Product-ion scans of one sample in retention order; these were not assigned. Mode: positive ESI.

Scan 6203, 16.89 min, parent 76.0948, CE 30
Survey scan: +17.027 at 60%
74.0971   100.0
76.0948   23.2

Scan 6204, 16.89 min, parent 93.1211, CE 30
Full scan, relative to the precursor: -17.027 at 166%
74.0881   4.5
75.0915   14.7
76.0948   100.0

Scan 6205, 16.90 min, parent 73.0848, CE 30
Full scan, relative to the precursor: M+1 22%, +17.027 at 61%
55.0551   66.0
57.0582   15.4
73.0848   100.0

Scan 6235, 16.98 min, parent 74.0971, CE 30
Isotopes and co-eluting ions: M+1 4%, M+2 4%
55.0551   1.4
72.0815   35.9
74.0971   100.0

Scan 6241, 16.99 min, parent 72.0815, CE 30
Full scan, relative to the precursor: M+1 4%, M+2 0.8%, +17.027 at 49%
55.0551   3.7
57.0581   0.8
70.0659   2.0
72.0815   100.0

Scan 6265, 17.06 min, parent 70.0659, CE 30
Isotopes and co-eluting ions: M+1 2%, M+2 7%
68.0502   4.0
70.0658   100.0

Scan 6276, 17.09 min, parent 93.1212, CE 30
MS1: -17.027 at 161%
74.0881   4.9
75.0915   17.2
76.0948   100.0

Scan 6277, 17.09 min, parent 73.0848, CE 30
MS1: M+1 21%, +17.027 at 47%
55.0551   62.2
57.0581   13.3
73.0848   100.0

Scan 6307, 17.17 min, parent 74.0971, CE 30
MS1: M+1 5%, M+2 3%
55.0551   1.2
72.0815   35.7
74.0971   100.0

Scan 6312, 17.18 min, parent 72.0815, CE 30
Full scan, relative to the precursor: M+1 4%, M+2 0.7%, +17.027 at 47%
55.0551   3.7
57.0581   0.7
70.0659   2.0
72.0815   100.0

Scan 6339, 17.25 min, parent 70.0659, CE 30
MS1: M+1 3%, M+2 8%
68.0502   4.4
70.0658   100.0

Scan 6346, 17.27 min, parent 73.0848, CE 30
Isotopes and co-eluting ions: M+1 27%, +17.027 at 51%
55.0551   66.2
57.0581   11.7
73.0848   100.0

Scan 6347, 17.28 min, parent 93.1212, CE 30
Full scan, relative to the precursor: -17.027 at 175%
74.0882   4.7
75.0915   16.5
76.0948   100.0

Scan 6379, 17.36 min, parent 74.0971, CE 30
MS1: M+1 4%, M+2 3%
55.0551   1.2
72.0815   36.8
74.0971   100.0

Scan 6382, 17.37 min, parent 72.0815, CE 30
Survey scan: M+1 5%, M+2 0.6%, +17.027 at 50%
55.0551   3.8
57.0581   0.7
70.0658   1.6
72.0815   100.0

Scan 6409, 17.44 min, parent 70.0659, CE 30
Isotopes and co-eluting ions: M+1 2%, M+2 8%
68.0502   5.9
70.0658   100.0

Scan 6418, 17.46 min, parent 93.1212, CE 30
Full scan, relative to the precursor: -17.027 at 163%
74.0882   3.6
75.0915   15.4
76.0948   100.0

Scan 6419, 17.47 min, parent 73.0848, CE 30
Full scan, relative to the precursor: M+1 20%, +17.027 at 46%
55.0551   75.1
57.0581   17.1
73.0848   100.0

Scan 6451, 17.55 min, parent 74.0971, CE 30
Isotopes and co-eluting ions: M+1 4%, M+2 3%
55.0551   1.3
72.0815   32.5
74.0971   100.0

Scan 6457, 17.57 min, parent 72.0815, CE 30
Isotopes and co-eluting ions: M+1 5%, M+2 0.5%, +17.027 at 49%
55.0551   3.5
57.0582   0.6
70.0659   1.2
72.0815   100.0

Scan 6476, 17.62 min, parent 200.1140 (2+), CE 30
69.0705   3.6
70.0658   5.3
72.0815   8.3
74.0971   7.7
84.0813   16.3
123.0805   16.2
128.1434   5.8
129.1022   14.6
141.0657   20.7
153.1021   4.2
154.1588   4.2
158.0922   5.5
181.0971   5.7
181.1221   4.2
183.0875   23.9
198.1485   4.9
198.1851   21.4
200.1140   100.0

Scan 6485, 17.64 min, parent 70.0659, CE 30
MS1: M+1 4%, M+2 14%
53.0394   0.5
68.0502   5.6
70.0658   100.0

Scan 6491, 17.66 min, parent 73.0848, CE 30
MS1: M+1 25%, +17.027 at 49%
55.0551   72.8
57.0582   12.8
73.0848   100.0

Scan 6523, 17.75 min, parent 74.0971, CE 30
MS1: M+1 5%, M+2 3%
55.0551   1.1
72.0815   29.9
74.0971   100.0

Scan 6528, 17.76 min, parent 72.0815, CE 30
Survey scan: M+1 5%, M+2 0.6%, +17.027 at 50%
55.0551   3.7
57.0582   0.7
70.0659   1.3
72.0815   100.0

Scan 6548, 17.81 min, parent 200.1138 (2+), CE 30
70.0658   3.2
72.0816   4.5
74.0970   4.9
84.0812   7.6
123.0804   7.6
128.1435   4.7
129.1021   8.7
141.0657   18.3
154.1585   3.0
155.0814   3.1
158.0925   5.6
181.0970   2.9
181.1222   3.6
183.0875   23.2
198.1487   3.0
198.1850   15.6
200.1140   100.0
254.1245   3.2

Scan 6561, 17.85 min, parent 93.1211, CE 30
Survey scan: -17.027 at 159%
74.0882   4.4
75.0915   14.9
76.0948   100.0

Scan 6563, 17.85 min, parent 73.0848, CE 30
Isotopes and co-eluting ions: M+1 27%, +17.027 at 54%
55.0551   49.2
57.0581   9.5
73.0848   100.0

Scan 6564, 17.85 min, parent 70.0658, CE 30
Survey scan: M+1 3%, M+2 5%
53.0031   0.5
53.0394   1.3
68.0502   7.6
70.0658   100.0

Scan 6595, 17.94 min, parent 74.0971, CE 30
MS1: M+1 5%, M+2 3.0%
55.0551   1.2
72.0815   31.7
74.0971   100.0

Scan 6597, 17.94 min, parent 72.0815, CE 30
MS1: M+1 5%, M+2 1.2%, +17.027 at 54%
55.0551   3.8
57.0582   0.7
70.0658   1.3
72.0814   100.0

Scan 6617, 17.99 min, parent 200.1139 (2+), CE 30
69.0706   3.5
70.0657   2.9
72.0815   4.8
74.0970   3.5
84.0813   13.0
100.0759   2.7
123.0805   8.8
128.1433   4.2
129.1022   12.1
141.0543   3.2
141.0657   23.4
158.0922   6.2
181.0969   2.8
183.0875   19.9
198.1484   3.5
198.1850   16.1
200.1140   100.0
272.1349   3.4

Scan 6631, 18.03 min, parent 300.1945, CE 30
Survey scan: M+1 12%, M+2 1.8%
212.0948   100.0
213.0983   8.9

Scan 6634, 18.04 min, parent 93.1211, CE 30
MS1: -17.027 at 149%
74.0882   5.0
75.0915   17.7
76.0948   100.0

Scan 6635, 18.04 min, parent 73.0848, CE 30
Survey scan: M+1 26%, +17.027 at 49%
55.0551   62.9
57.0581   12.9
73.0848   100.0

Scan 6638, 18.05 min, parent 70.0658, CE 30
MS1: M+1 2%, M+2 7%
68.0502   5.7
70.0658   100.0

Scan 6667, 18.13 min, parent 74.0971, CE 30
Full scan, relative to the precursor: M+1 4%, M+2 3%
55.0551   1.3
72.0815   29.3
74.0971   100.0

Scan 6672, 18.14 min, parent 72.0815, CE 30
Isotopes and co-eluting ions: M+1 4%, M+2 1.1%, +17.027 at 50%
55.0551   3.8
57.0582   0.9
70.0659   1.3
72.0815   100.0

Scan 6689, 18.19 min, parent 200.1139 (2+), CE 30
70.0658   4.6
72.0815   5.8
74.0971   5.3
84.0813   30.4
85.0654   5.3
123.0805   11.3
129.1022   14.0
141.0545   4.1
141.0656   21.7
158.0923   5.6
181.1220   3.9
183.0875   25.0
198.1484   4.5
198.1850   20.2
200.1139   100.0
254.1243   10.7
271.1500   5.0
272.1346   8.3

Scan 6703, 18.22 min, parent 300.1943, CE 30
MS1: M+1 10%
212.0948   100.0
213.0984   7.5

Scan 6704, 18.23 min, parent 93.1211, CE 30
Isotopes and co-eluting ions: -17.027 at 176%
74.0882   3.9
75.0915   13.1
76.0948   100.0

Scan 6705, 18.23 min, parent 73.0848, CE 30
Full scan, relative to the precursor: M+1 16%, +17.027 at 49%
55.0551   72.7
57.0581   18.1
73.0848   100.0

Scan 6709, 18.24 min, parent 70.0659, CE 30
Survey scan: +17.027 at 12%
53.0394   0.7
68.0502   7.1
70.0658   100.0

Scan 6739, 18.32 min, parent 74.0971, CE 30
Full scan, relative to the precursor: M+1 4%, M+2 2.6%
55.0551   1.3
72.0815   24.2
74.0971   100.0

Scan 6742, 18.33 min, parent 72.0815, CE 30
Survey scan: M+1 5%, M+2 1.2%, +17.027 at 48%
55.0551   4.4
57.0581   0.9
70.0658   1.3
72.0814   100.0

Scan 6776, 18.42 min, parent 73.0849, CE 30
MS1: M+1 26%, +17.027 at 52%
55.0551   93.0
57.0581   13.6
73.0848   100.0

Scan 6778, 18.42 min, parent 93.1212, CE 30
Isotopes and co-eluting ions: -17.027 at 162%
74.0882   4.4
75.0915   14.2
76.0948   100.0

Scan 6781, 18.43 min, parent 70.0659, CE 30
53.0031   0.7
68.0502   5.3
70.0659   100.0

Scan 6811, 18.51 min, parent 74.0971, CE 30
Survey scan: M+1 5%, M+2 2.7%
55.0551   1.1
72.0815   23.6
74.0971   100.0

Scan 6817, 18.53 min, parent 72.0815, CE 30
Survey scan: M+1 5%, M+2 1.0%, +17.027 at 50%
55.0551   4.2
57.0581   0.9
70.0658   1.2
72.0814   100.0

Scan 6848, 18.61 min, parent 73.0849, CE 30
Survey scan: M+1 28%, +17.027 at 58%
55.0551   82.6
57.0581   14.7
73.0848   100.0

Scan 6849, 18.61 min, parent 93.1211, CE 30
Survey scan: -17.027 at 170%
74.0882   4.4
75.0915   16.9
76.0948   100.0

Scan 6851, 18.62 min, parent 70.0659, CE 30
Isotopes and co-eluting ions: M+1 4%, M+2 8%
53.0031   0.6
53.0394   0.6
55.0551   0.6
68.0502   6.0
70.0658   100.0

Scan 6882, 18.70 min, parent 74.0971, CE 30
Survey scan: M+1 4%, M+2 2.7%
55.0551   1.2
72.0815   25.1
74.0971   100.0

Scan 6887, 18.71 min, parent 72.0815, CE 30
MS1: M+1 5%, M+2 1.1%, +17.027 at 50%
55.0551   4.6
57.0582   0.9
70.0659   1.3
72.0815   100.0

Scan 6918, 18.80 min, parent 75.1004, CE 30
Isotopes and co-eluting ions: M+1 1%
73.0849   22.6
75.1004   100.0

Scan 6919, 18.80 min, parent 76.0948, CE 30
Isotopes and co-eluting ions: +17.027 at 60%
74.0971   100.0
76.0949   15.6

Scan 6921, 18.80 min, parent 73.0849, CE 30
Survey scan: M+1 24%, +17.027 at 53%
55.0551   66.8
57.0581   11.3
73.0848   100.0

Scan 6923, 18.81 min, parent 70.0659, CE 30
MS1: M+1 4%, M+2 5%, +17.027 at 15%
53.0030   0.6
68.0502   6.0
70.0658   100.0

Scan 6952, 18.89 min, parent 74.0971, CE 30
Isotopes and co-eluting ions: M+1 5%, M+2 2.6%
55.0551   1.4
72.0815   26.9
74.0971   100.0

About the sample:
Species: Mus musculus gut microbiota
Mass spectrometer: Thermo Q Exactive Orbitrap
This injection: material: culture medium of fecal microbiota; time: 24 h; treatment: 13C-cellulose; dose: 4 g/L; method: HILIC positive mode; chromatography: HILIC; SeQuant ZIC-HILIC (150 x 2.1mm, 5um)
Study: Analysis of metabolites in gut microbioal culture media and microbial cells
